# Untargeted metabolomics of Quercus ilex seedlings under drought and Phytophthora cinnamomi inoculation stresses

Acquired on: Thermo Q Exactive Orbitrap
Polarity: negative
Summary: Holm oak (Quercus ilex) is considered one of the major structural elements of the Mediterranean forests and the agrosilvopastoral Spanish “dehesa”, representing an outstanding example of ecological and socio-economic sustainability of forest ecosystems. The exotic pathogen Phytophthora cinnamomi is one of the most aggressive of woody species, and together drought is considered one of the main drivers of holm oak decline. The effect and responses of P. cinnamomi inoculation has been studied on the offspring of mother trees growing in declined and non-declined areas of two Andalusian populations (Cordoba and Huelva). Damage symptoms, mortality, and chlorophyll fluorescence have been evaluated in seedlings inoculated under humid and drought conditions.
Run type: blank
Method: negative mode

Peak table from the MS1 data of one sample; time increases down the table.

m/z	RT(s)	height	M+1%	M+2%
131.947	569	1.5e5	-	-
118.926	570	6.0e5	-	-
113.024	570	4.8e5	-	-
99.926	571	8.4e5	-	-
115.957	571	1.5e5	-	-
101.934	571	2.6e6	-	-
112.420	571	8.0e5	-	-
112.990	572	3.0e6	-	-
433.127	572	1.7e5	-	-
271.191	572	1.5e5	-	-
113.025	572	4.6e5	-	-
113.553	572	4.2e5	-	-
365.140	572	4.1e5	-	-
118.926	573	5.3e5	-	-
113.555	573	7.3e5	-	-
112.421	573	7.0e5	-	-
317.139	573	1.5e5	-	-
113.553	574	4.9e5	-	-
101.934	574	2.6e6	-	-
112.966	574	1.8e5	-	-
78.959	574	1.9e6	-	-
101.934	575	2.6e6	-	-
113.024	575	5.9e5	-	-
112.419	575	5.7e5	-	-
113.555	576	7.5e5	-	-
112.420	576	7.2e5	-	-
102.957	576	1.8e6	-	-
705.326	576	4.7e5	48	-
773.314	576	1.8e5	-	-
78.959	577	2.0e6	-	-
313.238	577	3.6e5	-	-
234.064	577	2.2e5	-	-
221.154	578	1.6e6	18	-
89.024	578	6.1e5	-	-
78.959	579	1.9e6	-	-
112.420	580	4.2e5	-	-
113.024	580	4.5e5	-	-
315.253	580	4.3e5	-	-
215.921	580	2.1e5	-	-
113.558	581	2.1e5	-	-
314.923	581	1.5e5	-	-
215.165	581	1.5e5	-	-
585.285	582	2.4e5	35	-
699.277	582	1.6e5	-	-
365.140	583	8.3e5	21	-
433.127	583	3.4e5	-	-
99.926	584	9.0e5	-	-
501.115	584	1.5e5	-	-
113.553	584	4.0e5	-	-
112.420	584	4.0e5	-	-
112.419	584	3.6e5	-	-
113.555	584	3.6e5	-	-
112.989	584	2.7e6	-	-
278.937	584	1.5e5	-	-
102.957	585	1.9e6	-	-
118.926	585	5.4e5	-	-
112.423	586	1.8e5	-	-
96.966	586	1.5e5	-	-
342.872	587	2.5e5	-	-
101.934	587	2.5e6	-	-
309.153	587	2.8e5	-	-
599.285	587	1.6e5	-	-
511.248	588	4.2e5	41	-
713.277	588	1.9e5	-	-
383.222	588	1.5e5	-	-
250.144	588	1.2e6	17	-
625.241	588	2.1e5	-	-
285.207	588	1.9e5	-	-
78.959	588	1.9e6	-	-
115.040	588	1.6e5	-	-
99.926	589	9.7e5	-	-
268.868	589	1.8e5	-	-
113.024	589	5.8e5	-	-
315.253	589	4.3e5	-	-
102.957	590	1.7e6	-	-
336.855	591	1.6e5	-	-
102.957	591	1.8e6	-	-
241.573	591	2.8e5	-	-
271.227	592	2.0e5	-	-
393.893	593	1.5e5	-	-
102.957	594	2.0e6	-	-
99.926	594	8.9e5	-	-
113.554	594	5.4e5	-	-
276.160	594	1.5e5	-	-
101.934	594	3.0e6	-	-
113.552	594	4.7e5	-	-
410.859	594	1.8e5	-	-
174.948	594	1.7e5	-	-
112.425	594	1.5e5	-	-
131.947	594	1.5e5	-	-
396.866	594	1.5e5	-	-
323.168	595	5.6e5	-	-
241.072	595	7.6e5	-	-
118.926	595	5.5e5	-	-
399.253	596	1.6e5	-	-
102.957	596	1.7e6	-	-
112.419	596	7.0e5	-	-
113.555	596	6.9e5	-	-
453.094	596	1.5e5	-	-
333.135	596	2.2e6	15	-
401.122	596	7.6e5	-	-
469.109	596	3.4e5	-	-
385.106	596	1.9e5	-	-
537.097	596	1.9e5	-	-
395.105	596	1.9e5	-	-
295.227	596	1.9e5	-	-
307.158	596	1.7e5	-	-
99.926	597	1.0e6	-	-
96.971	597	2.7e5	-	-
112.421	598	6.7e5	-	-
433.127	598	2.2e5	-	-
284.877	599	1.7e5	-	-
78.959	599	1.9e6	-	-
299.148	599	2.6e5	-	-
365.140	599	5.1e5	-	-
113.001	599	3.1e5	-	-
100.937	600	1.6e5	-	-
99.926	600	8.7e5	-	-
279.163	600	2.0e5	-	-
583.117	600	1.6e5	-	-
415.317	601	2.3e5	-	-
441.126	601	1.5e5	-	-
102.957	601	1.7e6	-	-
379.155	601	1.6e6	21	-
113.024	601	5.7e5	-	-
320.890	601	3.5e5	-	-
515.130	601	2.6e5	-	-
447.143	601	5.6e5	22	-
113.025	601	3.4e5	-	-
78.959	601	1.8e6	-	-
492.354	603	5.8e5	33	-
416.337	603	1.9e5	-	-
99.926	603	9.6e5	-	-
129.976	603	8.3e5	-	-
248.973	603	3.3e5	-	-
113.554	604	5.7e5	-	-
112.420	604	5.3e5	-	-
593.159	604	1.7e5	-	-
542.839	604	1.5e5	-	-
266.919	604	1.6e6	-	-
450.358	604	5.6e5	31	-
280.898	604	5.0e5	-	-
248.973	604	3.0e5	-	-
297.243	604	3.9e5	-	-
532.924	604	1.5e5	-	-
314.923	604	1.5e5	-	-
131.944	605	1.4e6	11	-
419.301	605	7.5e5	21	-
425.909	605	1.5e5	-	-
514.841	605	1.5e5	-	-
613.280	606	1.1e6	41	-
311.201	606	2.2e5	-	-
532.865	606	1.6e5	-	-
102.957	607	1.9e6	-	-
747.374	607	2.5e5	-	-
96.973	607	1.8e5	-	-
277.144	607	1.7e5	-	-
295.227	607	1.8e5	-	-
155.874	607	1.8e5	-	-
99.926	608	9.6e5	-	-
112.421	608	3.1e5	-	-
78.959	608	1.9e6	-	-
353.175	608	7.1e5	26	-
101.934	608	3.0e6	-	-
96.972	608	3.1e5	-	-
99.926	609	9.9e5	-	-
255.929	609	1.6e5	-	-
252.903	609	4.4e5	-	-
388.876	609	1.7e5	-	-
402.856	609	1.5e5	-	-
343.082	610	1.7e5	-	-
131.947	610	1.7e5	-	-
428.207	611	2.8e5	-	-
279.163	611	2.2e5	-	-
99.926	611	1.0e6	-	-
249.077	611	3.0e5	-	-
277.184	612	4.4e5	-	-
131.944	612	1.6e6	-	-
416.338	612	2.0e5	-	-
112.989	613	2.8e6	-	-
377.161	613	9.5e5	19	-
134.894	613	5.5e5	-	-
113.025	613	5.3e5	-	-
395.166	613	2.7e5	-	-
597.133	613	4.4e5	-	-
112.417	613	3.8e5	-	-
423.160	614	3.3e5	-	-
114.949	614	2.1e5	-	-
581.118	614	1.9e5	-	-
733.107	614	1.5e5	-	-
523.128	614	3.8e5	29	-
100.930	614	2.0e5	-	-
248.080	615	2.8e6	30	-
313.238	615	1.6e5	-	-
600.829	615	1.5e5	-	-
113.554	615	6.8e5	-	-
113.555	615	1.1e6	-	-
112.420	616	1.0e6	-	-
455.141	616	4.8e5	-	-
271.227	616	2.2e5	-	-
